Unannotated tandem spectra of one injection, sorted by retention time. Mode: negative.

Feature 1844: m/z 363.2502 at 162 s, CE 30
mass <- c(281.247, 363.250)
abundance <- c(100, 18)

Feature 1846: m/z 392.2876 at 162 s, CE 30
mass <- c(201.743, 376.351, 80.122, 114.551, 142.965, 164.695, 157.327, 211.586, 152.307)
abundance <- c(100, 60, 59, 59, 58, 54, 54, 53, 50)

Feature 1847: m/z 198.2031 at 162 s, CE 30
mass <- c(134.096, 89.550)
abundance <- c(100, 69)

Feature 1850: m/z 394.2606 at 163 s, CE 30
mass <- c(304.222, 249.090, 304.187, 108.123, 114.148, 376.948, 111.005)
abundance <- c(100, 62, 54, 51, 47, 46, 39)

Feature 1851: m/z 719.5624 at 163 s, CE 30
mass <- c(281.247, 282.250, 719.560)
abundance <- c(100, 4, 4)

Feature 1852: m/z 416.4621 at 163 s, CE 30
mass <- c(203.089, 274.240, 113.061, 99.128)
abundance <- c(100, 85, 83, 81)

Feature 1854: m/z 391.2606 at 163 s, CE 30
mass <- c(304.225, 236.755, 265.734, 356.192, 274.318)
abundance <- c(100, 85, 74, 70, 66)

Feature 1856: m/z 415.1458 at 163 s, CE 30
mass <- c(197.648, 304.224, 81.361, 198.258, 137.818, 203.417)
abundance <- c(100, 19, 17, 16, 16, 16)

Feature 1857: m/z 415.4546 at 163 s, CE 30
mass <- c(114.016, 112.122, 203.078, 130.836)
abundance <- c(100, 99, 85, 80)

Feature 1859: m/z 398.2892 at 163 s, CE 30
mass <- c(199.067, 315.875, 112.822, 199.702, 100.901, 73.717)
abundance <- c(100, 35, 31, 30, 30, 30)

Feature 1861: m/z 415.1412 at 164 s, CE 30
mass <- c(201.771, 372.678, 82.080, 250.037, 227.890, 161.024, 113.035, 333.226, 291.185)
abundance <- c(100, 86, 84, 84, 79, 75, 71, 70, 67)

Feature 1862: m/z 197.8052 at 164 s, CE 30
mass <- c(134.096, 132.081, 125.104)
abundance <- c(100, 30, 24)

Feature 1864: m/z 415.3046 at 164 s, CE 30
mass <- c(199.459, 86.343, 138.768, 225.598, 243.397, 188.528, 88.501, 276.006)
abundance <- c(100, 57, 52, 52, 50, 49, 48, 47)

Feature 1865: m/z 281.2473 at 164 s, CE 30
mass <- c(281.247, 70.310)
abundance <- c(100, 1)

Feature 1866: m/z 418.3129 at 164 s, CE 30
mass <- c(232.731, 182.991, 83.958, 185.948)
abundance <- c(100, 98, 93, 90)

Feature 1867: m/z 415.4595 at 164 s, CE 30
mass <- c(203.086, 136.304, 168.525, 153.207, 80.564, 98.512)
abundance <- c(100, 76, 63, 60, 58, 55)

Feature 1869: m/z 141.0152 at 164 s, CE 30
mass <- c(115.251, 78.320)
abundance <- c(100, 88)

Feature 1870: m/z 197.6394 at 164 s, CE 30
mass <- c(75.712)
abundance <- c(100)

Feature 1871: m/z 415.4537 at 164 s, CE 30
mass <- c(202.897, 256.685, 195.971, 156.653, 141.588, 92.129)
abundance <- c(100, 77, 75, 71, 69, 65)

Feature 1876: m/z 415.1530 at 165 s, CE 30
mass <- c(197.243, 304.192, 287.708, 240.950, 293.813)
abundance <- c(100, 33, 29, 28, 27)

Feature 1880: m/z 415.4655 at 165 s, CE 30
mass <- c(197.863, 197.842, 165.799, 329.246, 91.023, 262.102)
abundance <- c(100, 92, 46, 41, 41, 40)

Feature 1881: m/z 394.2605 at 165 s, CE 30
mass <- c(364.690, 140.025, 122.246, 308.499, 172.285, 76.604, 186.302, 103.826)
abundance <- c(100, 98, 94, 90, 88, 87, 81, 80)

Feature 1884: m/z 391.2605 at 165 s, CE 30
mass <- c(304.210, 246.040, 286.729, 220.078)
abundance <- c(100, 26, 25, 24)

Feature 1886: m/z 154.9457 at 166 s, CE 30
mass <- c(154.946, 121.115, 124.078)
abundance <- c(100, 1, 1)

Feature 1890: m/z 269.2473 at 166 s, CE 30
mass <- c(269.247, 201.232)
abundance <- c(100, 2)

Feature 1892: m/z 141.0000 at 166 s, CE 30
mass <- c(121.819)
abundance <- c(100)

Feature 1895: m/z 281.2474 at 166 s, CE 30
mass <- c(281.247, 70.310)
abundance <- c(100, 1)

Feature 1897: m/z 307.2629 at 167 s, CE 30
mass <- c(307.263, 203.076)
abundance <- c(100, 1)

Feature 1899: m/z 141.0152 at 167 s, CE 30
mass <- c(104.330, 136.796, 101.696, 84.013, 114.426)
abundance <- c(100, 95, 95, 93, 81)

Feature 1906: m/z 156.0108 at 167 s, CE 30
mass <- c(156.011, 92.049, 78.972, 79.980, 141.137)
abundance <- c(100, 47, 2, 2, 1)

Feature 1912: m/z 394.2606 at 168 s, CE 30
mass <- c(203.093, 174.811, 80.883, 113.039, 73.924)
abundance <- c(100, 100, 88, 84, 83)

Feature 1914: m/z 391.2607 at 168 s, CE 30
mass <- c(331.268, 194.795, 242.987, 117.864, 237.769, 192.998, 254.033, 256.767, 132.064, 124.158)
abundance <- c(100, 55, 52, 47, 47, 46, 46, 46, 43, 42)

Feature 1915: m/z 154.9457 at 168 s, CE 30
mass <- c(154.946, 72.225, 72.991, 83.168)
abundance <- c(100, 1, 1, 1)

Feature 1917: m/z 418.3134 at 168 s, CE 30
mass <- c(358.894, 342.802, 174.071, 147.594)
abundance <- c(100, 80, 75, 72)

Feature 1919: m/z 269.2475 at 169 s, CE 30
mass <- c(269.247, 269.317, 269.157)
abundance <- c(100, 1, 1)

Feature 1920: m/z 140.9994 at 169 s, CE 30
mass <- c(79.177, 101.759, 141.001, 93.646, 94.619)
abundance <- c(100, 100, 94, 92, 91)

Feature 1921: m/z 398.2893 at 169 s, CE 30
mass <- c(197.646, 255.905, 319.412, 103.452, 75.321)
abundance <- c(100, 31, 23, 19, 18)

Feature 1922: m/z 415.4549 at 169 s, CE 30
mass <- c(203.090, 196.250, 363.009, 109.063)
abundance <- c(100, 88, 86, 85)

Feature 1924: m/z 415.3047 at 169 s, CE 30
mass <- c(199.456, 90.224, 133.208, 242.139)
abundance <- c(100, 48, 45, 43)

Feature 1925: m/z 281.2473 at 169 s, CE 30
mass <- c(281.247, 70.310)
abundance <- c(100, 1)

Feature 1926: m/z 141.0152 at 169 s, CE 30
mass <- c(77.113, 82.781, 78.638, 75.826, 107.811, 134.558)
abundance <- c(100, 91, 81, 80, 78, 74)

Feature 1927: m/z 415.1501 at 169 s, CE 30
mass <- c(99.519, 304.207, 203.092, 117.329, 79.323, 72.636)
abundance <- c(100, 100, 96, 82, 78, 75)

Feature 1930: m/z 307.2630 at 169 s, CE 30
mass <- c(307.263, 304.199)
abundance <- c(100, 1)

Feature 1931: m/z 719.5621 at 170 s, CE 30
mass <- c(281.247, 719.562, 282.251)
abundance <- c(100, 19, 5)

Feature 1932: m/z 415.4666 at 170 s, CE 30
mass <- c(341.885, 273.917, 173.197, 120.003, 160.847, 367.331)
abundance <- c(100, 93, 90, 83, 82, 78)

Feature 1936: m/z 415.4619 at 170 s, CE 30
mass <- c(406.352, 304.207, 108.959, 140.177)
abundance <- c(100, 96, 92, 85)

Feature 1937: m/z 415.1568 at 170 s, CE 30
mass <- c(203.082, 276.706, 188.915, 78.979)
abundance <- c(100, 98, 79, 77)

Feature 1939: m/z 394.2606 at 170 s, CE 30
mass <- c(115.938, 137.027, 207.009, 102.019)
abundance <- c(100, 94, 86, 85)

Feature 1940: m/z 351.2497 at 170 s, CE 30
mass <- c(269.247, 351.250)
abundance <- c(100, 19)

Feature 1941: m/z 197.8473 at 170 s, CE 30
mass <- c(134.096, 132.080)
abundance <- c(100, 80)

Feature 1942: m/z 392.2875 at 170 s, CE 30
mass <- c(196.518, 116.560, 312.551, 318.863, 92.645, 226.157, 78.192, 260.469)
abundance <- c(100, 99, 96, 91, 88, 88, 80, 78)

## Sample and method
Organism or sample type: Homo sapiens
Mass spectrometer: Thermo Q Exactive Plus Orbitrap
Study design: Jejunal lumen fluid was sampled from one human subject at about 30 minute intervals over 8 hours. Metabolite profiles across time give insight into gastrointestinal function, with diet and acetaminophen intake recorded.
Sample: material: jejunum lumen supernatant; method: CSH, negative mode; time: time point 14; factor: Time point 14
Dataset: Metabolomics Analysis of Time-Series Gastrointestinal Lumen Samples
